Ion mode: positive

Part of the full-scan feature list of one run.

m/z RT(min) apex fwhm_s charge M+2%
409.722 2.69 6.9e3 2 - -
556.267 2.69 6.6e3 2 - -
814.919 2.69 4.7e3 2 2 -
373.180 2.69 3.4e3 2 - -
417.454 2.69 9.3e3 2 - -
537.610 2.69 3.4e3 2 3 -
215.125 2.70 1.7e4 4 - -
147.091 2.70 1.5e4 4 1 -
541.286 2.70 1.2e4 2 2 -
437.863 2.70 1.0e4 2 3 -
397.195 2.70 1.0e4 2 - -
549.629 2.70 6.4e3 2 3 -
462.576 2.70 6.3e3 2 3 -
207.123 2.70 3.4e3 2 - -
328.902 2.70 3.2e3 3 - -
328.651 2.71 4.7e3 2 2 -
413.242 2.71 3.8e3 3 - -
529.278 2.71 4.5e3 2 2 -
509.775 2.72 4.1e3 2 - -
502.717 2.72 3.1e3 2 2 -
274.968 2.72 3.1e3 6 - -
218.151 2.72 7.2e3 27 - -
273.951 2.72 6.4e3 2 - -
491.942 2.72 3.5e3 2 - -
509.525 2.72 3.0e3 3 - -
524.611 2.73 2.1e4 2 3 -
272.933 2.73 8.1e3 10 - -
403.448 2.73 4.7e3 2 - -
578.805 2.73 4.6e3 2 2 -
403.201 2.73 5.2e3 3 - -
394.873 2.73 4.7e3 2 - -
334.139 2.73 4.5e3 2 1 -
537.260 2.73 3.4e3 2 3 -
786.402 2.73 3.3e3 2 - -
112.005 2.73 3.0e3 64 - -
338.149 2.74 1.8e4 2 - -
447.898 2.74 1.1e4 2 - -
461.267 2.74 3.3e3 2 - -
467.216 2.74 3.2e3 1 - -
139.017 2.74 9.2e3 181 - -
